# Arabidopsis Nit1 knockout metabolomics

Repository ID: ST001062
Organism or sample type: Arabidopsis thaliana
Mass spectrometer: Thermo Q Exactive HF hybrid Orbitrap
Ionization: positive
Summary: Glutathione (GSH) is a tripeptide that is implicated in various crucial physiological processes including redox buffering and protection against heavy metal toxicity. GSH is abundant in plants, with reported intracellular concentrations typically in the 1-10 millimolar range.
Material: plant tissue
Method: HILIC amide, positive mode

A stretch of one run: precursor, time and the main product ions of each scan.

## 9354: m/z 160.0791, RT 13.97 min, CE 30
m_z = 2133.0999 | ab = 1000; m_z = 304.2292 | ab = 997; m_z = 1377.4673 | ab = 876; m_z = 916.7265 | ab = 873; m_z = 312.7311 | ab = 851; m_z = 374.6833 | ab = 822; m_z = 304.1928 | ab = 801; m_z = 1486.8658 | ab = 793; m_z = 529.2149 | ab = 666

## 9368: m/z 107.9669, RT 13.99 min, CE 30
m_z = 80.0496 | ab = 1000; m_z = 84.2426 | ab = 269

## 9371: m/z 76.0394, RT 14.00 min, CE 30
m_z = 76.0394 | ab = 1000; m_z = 75.1639 | ab = 448

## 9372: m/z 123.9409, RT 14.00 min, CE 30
m_z = 96.0441 | ab = 1000; m_z = 67.9698 | ab = 477

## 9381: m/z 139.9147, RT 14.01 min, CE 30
m_z = 86.6470 | ab = 1000; m_z = 98.1254 | ab = 934; m_z = 108.5950 | ab = 891

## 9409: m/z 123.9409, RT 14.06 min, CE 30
m_z = 107.0860 | ab = 1000; m_z = 66.0140 | ab = 941

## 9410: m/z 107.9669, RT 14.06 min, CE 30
m_z = 80.0496 | ab = 1000; m_z = 50.0126 | ab = 569; m_z = 62.9132 | ab = 569

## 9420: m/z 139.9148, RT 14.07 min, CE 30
m_z = 57.7384 | ab = 1000; m_z = 63.6723 | ab = 957; m_z = 131.7557 | ab = 954; m_z = 62.4051 | ab = 830; m_z = 74.4835 | ab = 743

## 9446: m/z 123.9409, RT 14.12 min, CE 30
m_z = 96.0449 | ab = 1000; m_z = 50.0271 | ab = 830; m_z = 115.0000 | ab = 806; m_z = 119.9588 | ab = 774

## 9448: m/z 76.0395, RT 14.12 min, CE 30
m_z = 76.0396 | ab = 1000; m_z = 58.0652 | ab = 697

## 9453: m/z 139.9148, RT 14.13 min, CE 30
m_z = 55.9882 | ab = 1000; m_z = 101.0075 | ab = 989; m_z = 120.9339 | ab = 831

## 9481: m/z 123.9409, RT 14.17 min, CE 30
m_z = 96.0445 | ab = 1000

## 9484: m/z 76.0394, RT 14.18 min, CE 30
m_z = 76.0395 | ab = 1000; m_z = 61.9881 | ab = 639

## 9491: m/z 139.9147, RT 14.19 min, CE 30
m_z = 89.0210 | ab = 1000; m_z = 124.2486 | ab = 958; m_z = 73.4510 | ab = 830; m_z = 66.8341 | ab = 829; m_z = 59.3983 | ab = 813; m_z = 95.8065 | ab = 792

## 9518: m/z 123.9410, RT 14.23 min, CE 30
m_z = 96.0443 | ab = 1000; m_z = 76.8810 | ab = 818; m_z = 54.0386 | ab = 732

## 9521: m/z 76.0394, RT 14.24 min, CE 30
m_z = 76.0393 | ab = 1000; m_z = 73.0357 | ab = 225

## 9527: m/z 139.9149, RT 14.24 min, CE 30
m_z = 58.5430 | ab = 1000; m_z = 88.5350 | ab = 939; m_z = 54.7842 | ab = 873; m_z = 50.7462 | ab = 796; m_z = 65.4355 | ab = 787

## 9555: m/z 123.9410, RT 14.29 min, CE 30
m_z = 96.0445 | ab = 1000

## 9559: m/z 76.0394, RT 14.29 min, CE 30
m_z = 76.0393 | ab = 1000; m_z = 51.8201 | ab = 265

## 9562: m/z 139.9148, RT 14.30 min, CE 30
m_z = 116.9725 | ab = 1000; m_z = 102.2642 | ab = 755; m_z = 136.4929 | ab = 722

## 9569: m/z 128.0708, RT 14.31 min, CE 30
m_z = 128.0711 | ab = 1000; m_z = 82.0649 | ab = 243; m_z = 100.0756 | ab = 202; m_z = 110.0602 | ab = 172; m_z = 82.0061 | ab = 124; m_z = 124.9248 | ab = 117

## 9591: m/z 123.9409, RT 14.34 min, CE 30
m_z = 96.0448 | ab = 1000

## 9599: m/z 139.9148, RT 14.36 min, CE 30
m_z = 116.9720 | ab = 1000; m_z = 51.4420 | ab = 532; m_z = 74.2421 | ab = 529; m_z = 60.0899 | ab = 511

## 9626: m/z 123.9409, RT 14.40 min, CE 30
m_z = 96.0447 | ab = 1000

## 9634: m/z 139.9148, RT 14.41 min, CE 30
m_z = 61.3964 | ab = 1000; m_z = 77.6985 | ab = 987; m_z = 96.5721 | ab = 959; m_z = 71.5496 | ab = 951; m_z = 114.6245 | ab = 925; m_z = 85.6576 | ab = 896

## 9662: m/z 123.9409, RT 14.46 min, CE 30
m_z = 83.0604 | ab = 1000; m_z = 96.0444 | ab = 983; m_z = 79.0540 | ab = 912

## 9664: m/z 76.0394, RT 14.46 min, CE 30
m_z = 76.0394 | ab = 1000; m_z = 58.0657 | ab = 260

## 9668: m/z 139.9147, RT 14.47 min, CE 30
m_z = 116.9724 | ab = 1000; m_z = 69.0283 | ab = 855; m_z = 87.0247 | ab = 809

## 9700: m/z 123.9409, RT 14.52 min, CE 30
m_z = 96.0441 | ab = 1000; m_z = 80.0488 | ab = 765; m_z = 53.0305 | ab = 591

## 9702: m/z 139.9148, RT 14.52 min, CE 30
m_z = 116.9720 | ab = 1000; m_z = 82.6130 | ab = 538; m_z = 95.3188 | ab = 521; m_z = 55.5875 | ab = 516; m_z = 78.4407 | ab = 458; m_z = 75.6717 | ab = 454; m_z = 127.8761 | ab = 453

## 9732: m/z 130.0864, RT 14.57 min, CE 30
m_z = 84.0445 | ab = 1000

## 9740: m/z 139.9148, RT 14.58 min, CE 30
m_z = 116.9721 | ab = 1000; m_z = 78.6823 | ab = 530; m_z = 125.0240 | ab = 461; m_z = 100.3385 | ab = 410; m_z = 77.1510 | ab = 396; m_z = 60.0479 | ab = 383

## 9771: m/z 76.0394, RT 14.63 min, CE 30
m_z = 76.0393 | ab = 1000

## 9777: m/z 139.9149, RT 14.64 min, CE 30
m_z = 116.9723 | ab = 1000; m_z = 83.6703 | ab = 688; m_z = 115.9575 | ab = 530; m_z = 75.6737 | ab = 506

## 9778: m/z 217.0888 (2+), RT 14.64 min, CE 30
m_z = 143.9995 | ab = 1000; m_z = 161.0258 | ab = 862; m_z = 142.9962 | ab = 773; m_z = 160.0217 | ab = 506; m_z = 96.0524 | ab = 253; m_z = 217.0883 | ab = 197; m_z = 95.0491 | ab = 184; m_z = 106.0481 | ab = 114; m_z = 57.0702 | ab = 87; m_z = 58.0735 | ab = 83; m_z = 53.0390 | ab = 55; m_z = 128.9433 | ab = 53; m_z = 147.3724 | ab = 50; m_z = 397.7944 | ab = 50

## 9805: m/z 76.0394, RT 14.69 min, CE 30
m_z = 76.0394 | ab = 1000; m_z = 60.2048 | ab = 191

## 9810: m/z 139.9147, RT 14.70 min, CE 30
m_z = 116.9716 | ab = 1000; m_z = 81.3878 | ab = 941

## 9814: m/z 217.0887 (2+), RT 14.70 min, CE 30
m_z = 143.9995 | ab = 1000; m_z = 161.0261 | ab = 970; m_z = 142.9962 | ab = 673; m_z = 160.0225 | ab = 623; m_z = 217.0898 | ab = 254; m_z = 96.0527 | ab = 243; m_z = 95.0493 | ab = 107; m_z = 57.0703 | ab = 77; m_z = 106.0480 | ab = 76; m_z = 105.0458 | ab = 70; m_z = 135.8546 | ab = 58; m_z = 357.3287 | ab = 55; m_z = 181.6278 | ab = 51; m_z = 99.8998 | ab = 51

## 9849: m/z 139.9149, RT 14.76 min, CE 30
m_z = 116.9723 | ab = 1000; m_z = 96.9026 | ab = 895; m_z = 83.7812 | ab = 790; m_z = 68.6450 | ab = 755

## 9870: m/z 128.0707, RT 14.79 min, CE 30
m_z = 128.0711 | ab = 1000; m_z = 82.0652 | ab = 495; m_z = 110.0603 | ab = 193; m_z = 100.0762 | ab = 146; m_z = 76.8913 | ab = 121

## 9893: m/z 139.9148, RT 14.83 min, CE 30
m_z = 116.9721 | ab = 1000; m_z = 68.7807 | ab = 708; m_z = 70.0412 | ab = 622; m_z = 86.8298 | ab = 604

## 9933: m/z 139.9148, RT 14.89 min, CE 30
m_z = 116.9721 | ab = 1000; m_z = 98.8621 | ab = 662; m_z = 117.0172 | ab = 633; m_z = 126.0218 | ab = 584

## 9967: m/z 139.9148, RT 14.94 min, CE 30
m_z = 99.0880 | ab = 1000; m_z = 56.4808 | ab = 951; m_z = 76.0866 | ab = 871; m_z = 55.1346 | ab = 858; m_z = 118.2684 | ab = 815

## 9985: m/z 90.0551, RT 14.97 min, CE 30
m_z = 72.0809 | ab = 1000

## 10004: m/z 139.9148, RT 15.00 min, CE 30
m_z = 116.9719 | ab = 1000; m_z = 96.9353 | ab = 907; m_z = 105.1203 | ab = 718
